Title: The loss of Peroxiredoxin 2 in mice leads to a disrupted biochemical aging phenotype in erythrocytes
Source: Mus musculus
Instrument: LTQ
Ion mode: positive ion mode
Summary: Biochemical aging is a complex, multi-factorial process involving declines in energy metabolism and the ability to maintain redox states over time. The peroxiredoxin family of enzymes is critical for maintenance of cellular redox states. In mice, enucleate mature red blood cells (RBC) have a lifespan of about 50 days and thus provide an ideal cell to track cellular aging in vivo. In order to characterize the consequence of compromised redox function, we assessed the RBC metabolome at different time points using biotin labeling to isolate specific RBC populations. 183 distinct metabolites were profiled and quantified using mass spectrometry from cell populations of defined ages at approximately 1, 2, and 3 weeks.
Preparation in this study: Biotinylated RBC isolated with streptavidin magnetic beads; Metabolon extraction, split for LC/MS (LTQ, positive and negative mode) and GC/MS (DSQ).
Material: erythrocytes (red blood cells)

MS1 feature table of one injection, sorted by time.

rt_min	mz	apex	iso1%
0.15	411.0	1.1e4	-
0.29	410.6	7.2e3	-
0.35	411.0	9.4e3	-
0.46	278.4	8.2e3	-
0.47	411.4	1.0e4	-
0.53	105.0	5.8e4	13
0.53	119.1	3.7e4	-
0.53	139.0	2.7e4	-
0.53	222.1	7.4e3	-
0.54	164.9	3.2e4	-
0.55	138.1	1.6e4	-
0.56	372.1	6.2e3	-
0.56	233.3	1.1e4	-
0.57	133.1	5.1e4	-
0.58	358.3	1.1e4	-
0.58	273.1	1.1e4	-
0.58	356.8	9.9e3	-
0.58	289.0	8.1e3	-
0.58	373.0	7.3e3	-
0.58	173.1	3.5e4	-
0.58	305.0	9.1e3	-
0.58	388.8	8.6e3	-
0.58	375.3	8.4e3	-
0.58	508.7	8.1e3	-
0.59	298.2	5.2e4	16
0.59	255.1	1.8e4	-
0.59	576.5	6.9e3	-
0.59	770.1	6.6e3	-
0.59	317.1	6.2e3	-
0.60	666.6	5.6e4	-
0.60	239.2	1.8e4	-
0.60	417.3	5.5e4	-
0.60	362.8	2.8e4	-
0.60	430.9	1.9e4	-
0.60	954.4	9.7e3	-
0.61	734.6	3.2e4	-
0.61	433.3	2.8e4	-
0.61	141.1	1.5e4	-
0.61	904.4	1.2e4	-
0.61	792.7	6.4e3	-
0.62	514.7	4.9e4	-
0.62	836.5	2.4e4	-
0.62	752.5	2.0e4	-
0.62	566.7	1.8e4	-
0.62	463.8	1.5e4	-
0.62	786.6	1.4e4	-
0.62	926.6	1.0e4	-
0.62	828.4	9.7e3	-
0.62	616.6	4.8e4	-
0.62	245.0	3.4e4	-
0.62	952.5	1.1e4	-
0.62	444.9	7.5e3	-
0.63	177.1	4.4e4	-
0.63	816.3	3.9e4	-
0.63	814.4	3.5e4	-
0.63	464.8	2.8e4	-
0.63	934.4	2.5e4	44
0.63	741.5	2.3e4	65
0.63	870.5	2.2e4	-
0.63	876.6	1.7e4	-
0.63	707.8	1.6e4	-
0.63	622.1	1.6e4	-
0.63	773.7	1.5e4	-
0.63	900.5	1.4e4	-
0.63	681.0	1.4e4	-
0.63	969.5	1.3e4	-
0.63	966.3	1.1e4	-
0.63	892.5	1.1e4	-
0.63	434.2	1.0e4	-
0.63	968.6	9.9e3	-
0.63	504.7	8.3e3	-
0.63	658.5	6.9e3	-
0.63	735.5	6.9e3	-
0.63	911.7	6.6e3	-
0.63	544.6	6.1e3	-
0.64	564.6	5.8e4	14
0.64	716.5	5.6e4	-
0.64	442.6	5.5e4	-
0.64	648.5	5.5e4	40
0.64	580.5	5.4e4	33
0.64	582.7	5.3e4	16
0.64	732.5	5.3e4	29
0.64	594.5	4.6e4	-
0.64	512.7	4.3e4	27
0.64	918.4	3.6e4	32
0.64	886.5	3.4e4	-
0.64	882.4	3.3e4	50
0.64	868.5	3.2e4	-
0.64	802.5	3.0e4	-
0.64	852.5	3.0e4	15
0.64	680.5	2.8e4	-
0.64	884.5	2.8e4	79
0.64	748.5	2.7e4	-
0.64	155.0	2.6e4	-
0.64	588.6	2.5e4	-
0.64	746.4	2.4e4	31
0.64	799.5	2.3e4	-
0.64	725.4	2.2e4	-
0.64	986.4	2.0e4	-
0.64	842.5	2.0e4	48
0.64	893.5	1.9e4	32
0.64	528.5	1.7e4	-
0.64	634.7	1.6e4	-
0.64	724.5	1.5e4	-
0.64	953.7	1.5e4	-
0.64	612.8	1.4e4	-
0.64	942.4	1.4e4	-
0.64	634.0	1.2e4	-
0.64	696.6	1.1e4	-
0.64	360.1	1.1e4	-
0.64	848.4	1.1e4	-
0.64	775.6	1.1e4	-
0.64	811.0	1.0e4	-
0.64	674.5	1.0e4	-
0.64	448.7	1.0e4	-
0.64	825.5	9.4e3	-
0.64	211.1	5.1e4	-
0.64	360.8	4.5e4	25
0.64	596.5	4.3e4	54
0.64	665.8	4.3e4	-
0.64	800.5	3.9e4	42
0.64	784.4	3.8e4	37
0.64	768.5	3.6e4	-
0.64	818.5	3.4e4	-
0.64	604.5	3.3e4	41
0.64	444.6	3.0e4	-
0.64	638.5	3.0e4	-
0.64	756.6	3.0e4	61
0.64	292.9	2.9e4	-
0.64	526.6	2.8e4	-
0.64	589.5	2.6e4	-
0.64	650.6	2.5e4	50
0.64	678.4	2.4e4	-
0.64	749.5	2.3e4	-
0.64	623.7	2.3e4	-
0.64	684.6	2.2e4	-
0.64	740.6	2.2e4	-
0.64	718.6	2.2e4	-
0.64	830.3	2.1e4	-
0.64	709.7	2.1e4	-
0.64	612.4	2.1e4	-
0.64	820.6	1.9e4	-
0.64	688.7	1.9e4	-
0.64	606.4	1.9e4	61
0.64	832.4	1.8e4	-
0.64	568.6	1.7e4	-
0.64	654.5	1.7e4	-
0.64	668.6	1.7e4	-
0.64	691.8	1.7e4	68
0.64	722.4	1.6e4	-
0.64	792.5	1.5e4	-
0.64	573.6	1.5e4	-
0.64	458.6	1.4e4	-
0.64	806.5	1.4e4	-
0.64	762.4	1.2e4	-
0.64	667.7	1.2e4	-
0.64	878.4	1.0e4	-
0.64	736.6	9.6e3	-
0.64	705.6	8.9e3	-
0.64	859.4	8.5e3	-
0.64	823.4	8.5e3	-
0.64	554.4	8.2e3	-
0.64	460.6	6.8e3	-
0.65	622.7	3.1e4	-
0.65	552.5	3.1e4	-
0.65	536.5	3.1e4	-
0.65	706.4	3.0e4	-
0.65	213.1	3.0e4	-
0.65	570.7	2.8e4	39
0.65	610.4	2.6e4	-
0.65	432.6	2.5e4	-
0.65	655.9	2.2e4	-
0.65	590.5	2.2e4	-
0.65	599.5	2.2e4	-
0.65	790.4	2.1e4	77
0.65	764.4	2.1e4	-
0.65	652.6	2.1e4	-
0.65	658.8	2.0e4	-
0.65	640.9	2.0e4	-
0.65	522.0	1.7e4	-
0.65	584.5	1.6e4	-
0.65	515.8	1.6e4	-
0.65	624.6	1.5e4	-
0.65	484.8	1.5e4	-
0.65	641.9	1.4e4	-
0.65	817.4	1.3e4	-
0.65	676.5	1.3e4	-
0.65	636.7	1.3e4	-
0.65	910.6	1.2e4	-
0.65	304.0	1.2e4	-
0.65	265.0	1.2e4	-
0.65	520.7	1.2e4	-
0.65	677.4	1.1e4	-
0.65	626.6	1.1e4	-
0.65	687.8	1.1e4	-
0.65	297.1	1.0e4	-
0.65	958.4	1.0e4	-
0.65	657.7	9.7e3	-
0.65	994.4	9.1e3	-
0.65	516.7	9.0e3	-
